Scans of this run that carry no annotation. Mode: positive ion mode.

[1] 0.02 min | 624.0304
peaks = [(393.9681,3),(413.9778,3),(455.9879,2),(475.9925,3),(477.9881,5),(540.0049,12),(558.0135,5),(622.0281,100),(624.0326,3)]

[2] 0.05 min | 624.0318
peaks = [(393.9689,2),(475.9926,2),(477.9870,5),(540.0048,12),(558.0156,4),(622.0281,100),(624.0307,3)]

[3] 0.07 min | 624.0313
peaks = [(393.9695,3),(415.9709,3),(455.9845,3),(475.9931,3),(477.9883,5),(540.0045,12),(558.0159,4),(622.0283,100),(624.0323,3)]

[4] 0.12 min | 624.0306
peaks = [(331.9522,2),(393.9695,3),(413.9767,3),(455.9863,3),(475.9924,4),(477.9865,6),(540.0040,14),(558.0148,4),(622.0286,100),(624.0312,4)]

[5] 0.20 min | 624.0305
peaks = [(393.9687,2),(455.9861,2),(475.9942,3),(477.9889,5),(540.0054,12),(541.0057,2),(558.0157,5),(622.0283,100),(624.0308,3)]

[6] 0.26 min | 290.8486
peaks = [(113.0721,8),(122.9257,100),(124.9229,19),(138.0819,11),(156.1059,8),(158.1196,8),(160.1325,23),(161.1420,10),(162.1111,9),(168.0922,8),(186.0965,13),(187.1046,8),(194.0914,9),(206.8839,36),(214.8507,9),(219.1268,8),(229.1303,8),(230.1258,13),(245.1249,8),(248.1379,8),(274.1197,8),(289.1328,15)]

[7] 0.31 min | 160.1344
peaks = [(65.0974,3),(99.1056,5),(101.0606,33),(102.0616,5),(109.0661,4),(109.9825,3),(114.0519,5),(114.1072,3),(120.0763,3),(122.0823,5),(140.1028,5),(144.0572,2),(150.1006,4),(158.0545,3),(160.1323,100)]

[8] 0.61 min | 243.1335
peaks = [(100.0762,100),(101.0624,34),(111.0452,50),(113.1105,45),(116.0709,72),(124.0380,38),(129.0995,44),(141.1031,80),(144.0518,38),(145.0981,40),(151.0797,37),(152.0726,42),(163.0856,40),(164.0812,59),(178.0980,47),(182.0901,38),(184.0887,34),(186.0990,35),(210.0857,51),(224.0924,54),(241.1539,67),(243.1354,70)]

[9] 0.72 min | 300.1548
peaks = [(98.0979,23),(110.0684,19),(126.0916,21),(129.1027,24),(144.0993,26),(152.0681,16),(152.0867,15),(154.0950,17),(166.0953,23),(182.0942,25),(183.1008,15),(199.1073,19),(200.1004,16),(209.1302,33),(214.1178,15),(222.0754,15),(225.0998,15),(226.1041,24),(253.1506,16),(280.1364,23),(282.1454,37),(300.1552,100)]

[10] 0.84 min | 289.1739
peaks = [(100.0760,10),(101.0603,15),(107.0504,11),(110.0715,13),(123.0435,9),(136.0766,7),(146.0927,12),(171.0885,8),(178.0960,10),(182.0918,7),(186.1002,12),(189.1220,19),(196.1071,12),(200.1036,9),(214.0816,11),(215.0953,7),(225.1004,9),(271.1094,11),(274.1134,8),(275.1106,8),(287.1558,8),(289.1731,100)]

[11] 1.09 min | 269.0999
peaks = [(110.0688,38),(114.0897,36),(120.0803,39),(121.0843,31),(138.0858,31),(151.0631,32),(151.0869,100),(152.0706,43),(162.0945,37),(164.0365,40),(164.1088,37),(165.0596,31),(169.0960,50),(181.0693,42),(182.1272,36),(192.1008,41),(204.1065,36),(223.1465,35),(227.0654,38),(250.1236,42),(267.1337,35),(267.1667,37)]

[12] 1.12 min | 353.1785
peaks = [(110.0704,8),(111.0411,7),(120.0826,14),(122.0716,9),(129.1035,11),(136.0768,20),(147.0563,8),(180.0738,8),(182.0789,8),(189.0413,8),(207.1127,8),(208.1342,8),(218.1151,9),(222.1221,7),(237.1278,14),(238.1063,8),(253.1266,21),(267.0146,18),(337.1825,9),(351.1590,10),(351.1740,8),(353.1787,100)]

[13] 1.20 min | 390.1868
peaks = [(129.1006,43),(132.0996,36),(149.0241,81),(152.0710,35),(159.0744,48),(167.0845,84),(168.0623,39),(197.1287,40),(198.1121,41),(205.0983,37),(210.0775,38),(214.1101,35),(216.1109,34),(225.1277,33),(231.0977,90),(241.0863,34),(243.1345,79),(273.1345,40),(299.1176,33),(299.1721,100),(300.1728,35),(388.1666,38)]

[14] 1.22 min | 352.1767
peaks = [(110.0727,32),(120.0796,64),(136.0749,34),(147.0961,21),(159.0868,23),(164.0739,22),(168.1037,23),(175.1155,23),(190.0841,35),(205.1016,23),(206.1179,26),(207.1095,25),(208.1226,21),(220.1141,28),(221.1269,23),(225.0815,21),(237.1216,33),(252.1381,28),(283.0100,23),(288.1647,20),(350.1736,30),(352.1754,100)]

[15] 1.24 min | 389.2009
peaks = [(129.1026,27),(141.0667,14),(149.0239,18),(152.0683,35),(173.0911,15),(187.0738,15),(188.0921,22),(195.0771,27),(198.1146,18),(213.0840,23),(217.0851,15),(230.1153,15),(231.0972,21),(233.0740,15),(243.1332,16),(244.1242,16),(281.1600,20),(299.1694,77),(342.1487,16),(387.1398,24),(387.1811,18),(389.2011,100)]

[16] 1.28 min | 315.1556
peaks = [(101.0608,44),(116.0707,56),(129.1023,36),(136.0770,46),(150.0540,37),(150.0914,38),(151.0870,47),(152.0730,40),(156.0808,34),(162.0934,57),(173.1281,43),(184.0040,64),(192.1035,37),(208.0969,35),(215.1379,44),(231.0878,39),(236.0919,51),(254.1045,39),(271.1647,68),(297.1802,37),(313.1723,67),(315.1566,100)]

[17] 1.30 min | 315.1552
peaks = [(101.0597,93),(105.0697,34),(126.0361,36),(136.0768,51),(144.1004,57),(150.0912,40),(160.9884,35),(172.0846,34),(173.1251,50),(184.0058,41),(190.0808,45),(192.1005,59),(202.0132,37),(208.0969,40),(215.1415,54),(220.0988,34),(254.1067,44),(260.0856,43),(271.1612,81),(280.1135,33),(313.1753,49),(315.1584,100)]

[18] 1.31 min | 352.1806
peaks = [(110.0692,40),(120.0821,100),(136.0745,95),(138.0969,32),(143.1195,33),(144.0806,45),(152.0753,47),(165.0543,32),(166.0866,49),(176.0702,42),(198.1222,40),(207.1095,35),(208.1311,43),(236.1271,45),(237.1288,41),(245.1224,32),(253.1257,44),(269.1696,43),(350.1731,50),(350.1888,46),(350.1985,35),(352.1766,83)]

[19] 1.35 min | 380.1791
peaks = [(95.0657,19),(120.0815,100),(123.0454,12),(123.0797,14),(129.1065,19),(136.0736,16),(161.1063,14),(162.0759,13),(163.0874,12),(176.0670,12),(185.1105,13),(189.0642,12),(194.0811,14),(199.1107,13),(219.1471,25),(230.0795,13),(233.1147,22),(247.1369,14),(275.1382,14),(279.1358,12),(321.1149,13),(378.1934,15)]

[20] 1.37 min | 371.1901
peaks = [(110.0720,4),(126.0870,4),(130.0488,8),(136.0759,4),(144.0815,4),(144.1016,4),(147.0743,7),(156.1003,4),(164.0840,7),(187.1041,4),(192.1019,4),(197.1269,4),(208.0954,4),(210.1121,6),(243.1256,6),(268.1263,8),(271.1291,4),(283.1385,8),(311.1678,5),(324.1369,4),(353.1811,7),(371.1903,100)]

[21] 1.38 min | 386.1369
peaks = [(110.0718,9),(112.0785,9),(140.0527,11),(142.0860,9),(151.0205,12),(152.0674,9),(156.1018,10),(162.0885,9),(174.1128,11),(180.1053,9),(182.0625,15),(188.0904,12),(198.1119,10),(215.1385,15),(227.0854,8),(234.0534,9),(276.0644,10),(299.1642,19),(340.1818,10),(341.1860,9),(368.1256,16),(386.1374,100)]

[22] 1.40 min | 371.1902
peaks = [(110.0710,6),(129.1032,8),(130.0517,9),(151.0888,7),(162.0905,5),(168.1030,6),(187.1084,12),(195.1476,8),(206.0775,5),(207.1140,6),(208.0914,5),(211.1156,5),(212.1057,7),(242.1121,6),(268.1251,9),(283.1367,8),(292.1109,5),(311.1652,6),(353.1783,7),(369.1668,5),(369.1949,6),(371.1906,100)]

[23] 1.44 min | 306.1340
peaks = [(107.0468,34),(110.0723,28),(122.0221,26),(136.0733,31),(150.0649,25),(160.0725,40),(161.0706,24),(162.0900,28),(164.0766,28),(183.1170,27),(188.0692,100),(191.1184,54),(197.1326,25),(200.1057,27),(202.0742,33),(206.0779,24),(207.1100,32),(208.0941,30),(254.1382,25),(286.0994,26),(304.1187,47),(306.1312,79)]

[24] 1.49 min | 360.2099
peaks = [(101.0594,68),(102.0582,50),(110.0666,50),(129.1007,58),(136.0758,53),(155.1180,58),(156.0746,62),(181.0952,61),(199.1786,100),(209.0892,57),(212.0959,48),(214.1023,71),(216.1209,62),(216.1419,63),(234.1246,50),(247.1318,53),(248.1082,49),(284.1254,55),(285.1393,63),(286.1329,52),(294.1450,54),(358.1686,86)]

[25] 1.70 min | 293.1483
peaks = [(96.0434,37),(101.0612,27),(114.0561,53),(119.0505,25),(120.0792,27),(136.0771,25),(145.0783,36),(146.0922,27),(149.1087,27),(150.0664,25),(162.0912,22),(177.0719,37),(179.0765,24),(182.0835,22),(188.0716,24),(217.1335,25),(218.0827,27),(233.0791,23),(237.1238,33),(260.0993,25),(291.1303,26),(293.1494,100)]

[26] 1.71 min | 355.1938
peaks = [(110.0726,5),(112.0765,6),(136.0762,6),(146.0611,6),(150.0875,5),(154.0874,5),(164.1074,6),(166.0910,5),(166.1231,5),(187.1073,5),(188.0698,5),(196.1395,5),(207.1095,5),(209.1267,9),(210.1114,12),(214.1207,9),(226.0807,5),(227.1362,6),(337.1521,5),(337.1901,11),(353.1749,8),(355.1959,100)]

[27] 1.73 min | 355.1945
peaks = [(101.0577,6),(127.0884,6),(129.1034,6),(136.0768,6),(136.1128,5),(141.1049,5),(147.0446,5),(164.0721,5),(187.1057,5),(195.1087,5),(197.1276,5),(207.1089,6),(209.1287,9),(210.1091,14),(214.1193,6),(215.1144,5),(227.1395,5),(229.1560,6),(237.1241,6),(254.1312,7),(255.1443,6),(355.1945,100)]

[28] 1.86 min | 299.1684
peaks = [(108.0791,11),(110.0972,10),(116.0729,15),(120.0810,16),(136.0855,13),(142.0863,27),(157.1332,14),(162.0525,10),(162.1051,12),(163.0414,12),(164.0823,12),(166.0865,11),(171.1098,11),(180.0988,13),(197.1299,10),(202.0181,15),(209.0857,11),(210.1584,10),(226.0424,10),(257.2466,12),(297.1461,22),(299.1692,100)]

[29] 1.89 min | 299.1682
peaks = [(94.0665,9),(108.0822,8),(110.0722,9),(125.0828,9),(150.0875,12),(154.0895,8),(157.1333,18),(162.0535,12),(164.0785,16),(171.1175,9),(178.0938,9),(184.0403,12),(199.0861,14),(199.1148,13),(208.0323,11),(213.1264,9),(217.1145,8),(281.1580,12),(281.1875,10),(297.1425,18),(297.1764,14),(299.1693,100)]

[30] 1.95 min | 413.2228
peaks = [(98.1012,20),(110.0697,36),(120.0794,13),(129.1036,17),(130.0899,17),(136.0603,21),(148.0771,16),(156.0788,17),(158.0823,14),(162.0535,100),(190.0500,24),(207.1105,18),(208.0607,57),(227.1121,17),(230.0425,19),(234.0744,19),(236.0697,14),(251.1389,14),(256.1139,18),(370.2319,24),(411.1669,17),(411.1814,13)]

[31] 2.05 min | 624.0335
peaks = [(393.9716,3),(413.9763,2),(455.9870,2),(475.9939,3),(477.9865,5),(540.0051,14),(558.0164,5),(622.0283,100),(624.0305,2)]

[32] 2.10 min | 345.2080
peaks = [(126.0897,14),(127.0879,14),(129.1053,18),(130.0870,17),(139.0885,13),(141.1034,39),(150.0901,15),(155.1142,19),(157.0680,14),(167.0789,28),(169.0961,43),(178.0994,15),(183.0625,21),(183.1096,16),(186.1219,26),(188.0870,20),(200.1386,27),(201.1220,35),(215.1391,24),(267.1053,16),(325.1871,13),(343.1844,100)]

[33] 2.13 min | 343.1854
peaks = [(124.0396,17),(124.0751,16),(127.0859,18),(129.0991,24),(134.0965,18),(136.0760,16),(138.0558,17),(141.1027,30),(155.1192,22),(168.1344,16),(169.0944,25),(183.1151,16),(185.0933,23),(186.1254,30),(194.0782,19),(196.1065,18),(198.1106,17),(200.1329,30),(215.1365,21),(224.0885,31),(341.1711,25),(343.1870,100)]

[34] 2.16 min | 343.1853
peaks = [(101.0619,13),(110.0726,16),(124.0721,13),(127.0851,15),(138.0516,15),(141.1015,32),(151.0842,15),(152.0707,14),(155.1181,15),(164.0687,19),(180.1021,16),(181.0124,13),(183.0608,16),(186.1231,28),(198.1085,14),(201.1238,15),(215.1395,17),(224.0953,30),(244.2080,20),(325.1678,13),(341.1710,17),(343.1834,100)]

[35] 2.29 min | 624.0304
peaks = [(393.9683,3),(415.9686,2),(455.9829,2),(475.9940,3),(477.9877,4),(540.0040,10),(541.0051,2),(558.0167,3),(622.0277,100),(624.0302,2)]

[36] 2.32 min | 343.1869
peaks = [(110.0750,23),(111.0574,32),(120.0827,29),(129.1033,42),(140.0831,28),(166.0817,30),(177.1007,34),(181.0993,25),(183.1130,28),(186.1099,29),(196.1335,33),(198.1180,37),(200.1485,30),(208.0963,26),(211.1095,24),(215.1397,49),(224.0925,23),(277.1554,66),(295.1679,30),(323.1570,49),(341.1708,78),(343.1841,100)]

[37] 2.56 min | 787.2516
peaks = [(147.1141,7),(231.1239,10),(307.2129,8),(314.1370,12),(354.1892,7),(357.0867,7),(395.1996,9),(445.2275,14),(446.2272,8),(450.1784,8),(572.1345,7),(575.2344,10),(577.2596,23),(578.2573,13),(639.2169,18),(640.2065,8),(657.2281,100),(657.3140,7),(658.2275,26),(659.2240,17),(785.3115,8),(787.2477,56)]

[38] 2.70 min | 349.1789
peaks = [(110.0717,5),(120.0806,5),(129.1061,6),(136.0750,13),(140.0550,5),(149.0709,7),(160.0741,5),(173.1269,6),(177.1008,5),(187.1106,6),(201.1139,5),(203.1323,5),(205.0971,5),(231.1105,13),(233.1294,6),(249.1234,12),(265.0953,7),(290.1460,6),(331.1355,7),(347.1569,6),(347.1859,6),(349.1786,100)]

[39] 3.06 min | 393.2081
peaks = [(102.0542,5),(110.0709,4),(120.0808,8),(129.1024,6),(130.0666,4),(136.0764,11),(147.1169,4),(166.0856,5),(167.0572,5),(168.0644,4),(182.0798,4),(185.1632,10),(191.0865,4),(193.0986,5),(199.0522,7),(244.0941,5),(249.1536,4),(278.1031,4),(279.1347,5),(347.1229,6),(391.1819,5),(393.2079,100)]

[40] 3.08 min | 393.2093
peaks = [(110.0728,12),(120.0795,25),(129.1034,13),(130.0666,11),(136.0763,19),(149.0213,10),(151.0851,8),(152.0732,7),(165.0640,8),(166.0864,12),(185.1620,11),(195.0784,8),(200.1373,8),(201.1233,7),(231.1102,10),(232.1160,13),(264.1069,8),(297.1446,8),(306.1801,9),(349.1754,9),(391.1872,12),(393.2068,100)]

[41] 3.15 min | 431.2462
peaks = [(102.0517,35),(110.0720,69),(120.0810,73),(129.1033,73),(143.1186,43),(157.1339,50),(173.1285,64),(182.1219,34),(183.1123,69),(185.1602,56),(187.1428,57),(197.1263,33),(200.1401,54),(201.1212,100),(203.1353,47),(215.1387,50),(222.1186,31),(228.1395,35),(229.1178,80),(229.1573,62),(292.1230,31),(429.2076,34)]

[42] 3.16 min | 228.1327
peaks = [(127.0545,2),(128.0484,2),(141.0213,2),(145.0657,2),(154.0658,46),(155.0661,10),(158.0978,4),(159.0313,3),(179.0625,3),(180.0652,4),(181.0757,100),(182.0785,15),(183.0864,3),(199.0860,49),(200.0888,7),(209.0713,6)]

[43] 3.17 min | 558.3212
peaks = [(129.1014,36),(136.0785,27),(171.1079,30),(172.0708,89),(184.0755,29),(185.1271,30),(197.1238,34),(200.1389,41),(201.0853,46),(201.1245,74),(215.1401,44),(229.1192,29),(243.1432,53),(245.1093,27),(271.1402,100),(272.1396,27),(299.1207,25),(325.1479,31),(330.1268,48),(342.1772,42),(343.1598,31),(515.2693,26)]

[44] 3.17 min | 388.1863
peaks = [(98.0992,36),(110.0720,32),(116.0682,63),(120.0822,63),(129.1022,54),(130.1219,54),(133.0654,48),(136.0762,54),(141.0214,42),(159.0894,62),(162.0944,36),(173.1317,48),(191.0738,42),(221.1328,58),(232.1072,54),(240.1480,34),(291.1307,46),(352.1616,37),(370.1293,32),(370.1742,82),(386.1670,65),(388.1836,100)]

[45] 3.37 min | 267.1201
peaks = [(98.9832,26),(110.0757,31),(120.0805,35),(121.0748,24),(138.0963,19),(138.1217,19),(150.0550,19),(153.1016,28),(159.0762,22),(162.0946,25),(165.1007,20),(166.0885,19),(175.1170,25),(187.0900,21),(202.1295,20),(207.1107,21),(221.1306,19),(224.1258,25),(227.1144,19),(240.1011,21),(265.1863,20),(267.1192,100)]

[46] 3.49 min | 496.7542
peaks = [(110.0690,53),(120.0814,50),(129.1023,49),(136.0750,85),(156.0744,49),(185.0958,68),(187.1049,85),(197.1276,49),(199.1810,100),(201.1197,65),(215.1380,59),(237.1342,77),(254.1580,68),(265.1040,82),(266.1095,47),(280.1780,51),(285.1497,45),(351.1511,68),(369.1862,50),(470.2263,46),(488.2459,83),(495.2489,53)]

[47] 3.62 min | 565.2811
peaks = [(120.0810,4),(129.1018,3),(136.0769,7),(159.0907,3),(164.0697,5),(166.0841,3),(181.0960,5),(182.0823,4),(187.1033,3),(197.1309,3),(201.1194,4),(207.1111,3),(227.1028,3),(235.1087,3),(258.1137,3),(309.1171,3),(410.1592,3),(548.2344,3),(563.1794,3),(563.2294,3),(563.2957,3),(565.2820,100)]

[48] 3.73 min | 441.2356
peaks = [(120.0818,18),(136.0764,22),(156.0770,7),(159.0948,6),(164.0778,9),(180.1009,10),(188.0722,8),(193.0957,7),(194.1149,7),(197.1269,6),(215.1402,9),(233.1662,6),(243.1255,15),(244.1297,6),(245.0957,6),(263.1066,6),(316.1531,100),(317.1562,21),(325.1768,6),(426.1965,6),(439.2472,7),(441.2377,12)]

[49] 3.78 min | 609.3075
peaks = [(120.0817,3),(129.1027,3),(180.1005,3),(181.1042,3),(187.1072,3),(201.1211,3),(213.0831,3),(215.1373,2),(237.1238,2),(249.1208,3),(263.1406,2),(266.0972,2),(285.0677,2),(292.0976,3),(308.0893,2),(348.1577,2),(352.1463,2),(465.1928,2),(607.1821,3),(607.2584,4),(607.2984,3),(609.3085,100)]

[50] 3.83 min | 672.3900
peaks = [(120.0806,37),(159.1110,52),(187.0710,71),(187.1087,64),(197.1282,54),(201.1230,36),(227.1764,40),(242.1472,57),(243.1349,100),(244.1332,54),(246.1428,64),(260.1576,53),(300.1573,40),(300.1901,88),(315.1288,52),(354.1678,37),(367.2370,39),(414.2368,43),(429.2357,37),(456.2029,38),(670.3018,44),(672.3992,45)]

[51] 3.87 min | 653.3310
peaks = [(129.1009,1),(130.0845,1),(136.0747,1),(180.1009,1),(226.1163,1),(235.1020,1),(294.1020,1),(331.1122,1),(386.1628,1),(415.1616,1),(430.1704,1),(494.1373,1),(651.2648,1),(653.3347,100)]

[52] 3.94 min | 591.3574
peaks = [(130.0896,79),(133.0847,100),(137.0591,61),(170.0996,35),(173.1284,34),(177.1113,69),(180.1009,46),(183.1125,38),(188.0718,34),(201.1255,36),(203.1007,46),(213.1220,34),(223.0909,42),(224.0844,36),(232.1178,36),(283.1437,48),(286.1406,41),(299.1026,40),(316.1154,36),(575.3154,44),(589.2306,36),(589.2640,37)]

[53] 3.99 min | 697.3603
peaks = [(129.1041,1),(155.0772,1),(159.0886,1),(171.1126,1),(180.1040,1),(189.0873,1),(207.1127,1),(229.1566,1),(284.1186,1),(326.1697,1),(337.1098,1),(377.1698,1),(678.2350,1),(695.2863,1),(695.3442,1),(697.3611,100)]

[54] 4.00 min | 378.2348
peaks = [(103.0557,11),(120.0810,100),(121.0824,15),(166.0862,23),(167.0875,12),(172.0746,12),(172.1137,30),(176.1028,11),(180.1013,13),(185.1013,11),(185.1633,26),(187.1431,21),(193.1102,12),(194.1039,11),(217.1328,21),(221.1292,12),(233.1655,16),(277.1561,17),(279.1644,11),(299.1788,11),(360.1821,12),(361.1779,13)]

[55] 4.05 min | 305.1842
peaks = [(108.0806,4),(120.0805,12),(121.0884,11),(124.0742,7),(126.0936,7),(130.0632,6),(134.0943,6),(135.1034,5),(136.0750,14),(136.1098,6),(138.0920,38),(147.0779,5),(162.0908,8),(164.0701,32),(173.1106,5),(180.1015,100),(181.1040,11),(201.0949,6),(231.1536,7),(242.1195,7),(243.1131,4),(261.1014,11)]

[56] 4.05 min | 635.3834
peaks = [(110.0709,33),(120.0799,43),(133.0865,62),(136.0749,34),(166.0861,32),(167.0891,38),(180.1020,74),(213.1204,36),(215.1324,43),(217.1366,39),(243.1339,32),(263.1359,34),(271.1281,33),(315.1337,100),(329.1487,39),(333.1786,37),(335.1364,53),(452.2210,33),(589.3017,44),(590.2995,33),(633.2335,34),(633.2679,50)]

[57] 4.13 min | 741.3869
peaks = [(136.0773,3),(159.0952,2),(164.0712,2),(182.0808,8),(208.0892,2),(229.1559,2),(245.1101,2),(249.1303,2),(336.1542,2),(347.1565,3),(385.2010,2),(414.2272,2),(416.1695,2),(418.2346,2),(557.2661,2),(576.1999,2),(723.2733,2),(738.3232,2),(739.2273,2),(739.2828,2),(739.4089,2),(741.3871,100)]

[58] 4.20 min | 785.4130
peaks = [(120.0796,1),(130.0892,1),(180.1014,1),(181.0983,1),(182.0851,1),(185.1650,1),(210.1157,1),(215.1360,1),(238.1231,1),(289.1502,1),(293.1885,1),(306.1328,1),(319.1696,1),(368.1899,1),(386.2070,1),(393.1329,1),(457.2543,1),(478.2158,1),(617.3239,1),(765.4336,1),(783.3250,1),(785.4129,100)]

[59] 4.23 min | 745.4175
peaks = [(129.1034,1),(133.0843,1),(171.1160,1),(180.1011,1),(181.0447,1),(187.1050,1),(201.1254,1),(213.1577,1),(217.1204,1),(229.1184,1),(243.1281,1),(352.1363,1),(387.0776,1),(415.1544,1),(557.1733,1),(558.1748,1),(559.1860,1),(741.3645,1),(742.3965,1),(743.3154,1),(743.3848,1),(745.4186,100)]

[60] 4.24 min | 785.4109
peaks = [(116.0665,4),(129.0998,4),(141.0625,4),(166.0863,3),(180.1023,5),(181.1088,3),(201.1139,4),(212.1008,3),(215.1027,3),(232.0941,3),(303.1676,3),(338.1727,3),(374.1494,4),(389.1655,3),(429.2608,3),(444.1898,3),(481.1585,3),(496.2177,3),(598.2773,3),(783.2574,3),(783.3141,4),(785.4102,100)]

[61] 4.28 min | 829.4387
peaks = [(129.1004,1),(133.0842,1),(155.0712,1),(177.1098,1),(180.1031,1),(211.0905,2),(215.1425,1),(229.1177,1),(302.1492,1),(314.2021,1),(315.1614,1),(436.1636,1),(450.1694,1),(458.1603,1),(614.3112,1),(644.0092,2),(813.3494,1),(826.2755,1),(827.2623,1),(827.3176,1),(827.3638,1),(829.4396,100)]

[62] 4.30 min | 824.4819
peaks = [(99.0452,15),(131.0721,17),(133.0869,100),(136.0742,15),(155.0711,21),(177.1108,32),(178.1158,15),(180.1029,13),(181.1081,14),(195.1298,13),(199.0977,15),(221.1332,17),(261.1310,22),(287.1468,14),(294.1304,13),(309.1799,14),(337.1721,13),(576.2730,13),(807.4498,43),(808.4594,14),(822.4189,13),(824.4863,31)]

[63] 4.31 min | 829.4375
peaks = [(111.0511,2),(120.0797,4),(175.1112,2),(180.1019,3),(208.0953,2),(211.0939,3),(215.1369,2),(216.0913,2),(291.1679,4),(315.1541,2),(334.1421,2),(341.1753,2),(373.1223,2),(447.1605,2),(469.2261,2),(514.3109,2),(547.0634,2),(622.3083,2),(827.2893,2),(827.3672,2),(827.4733,2),(829.4404,100)]

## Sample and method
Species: Homo sapiens
MS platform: maXis
Preparation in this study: 2013 protocol into aqueous and organic fractions; UPLC-QTOF MS on a maXis instrument.
Material: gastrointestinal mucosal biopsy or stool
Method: aqueous extract, maXis
Study: Human dataset
MassIVE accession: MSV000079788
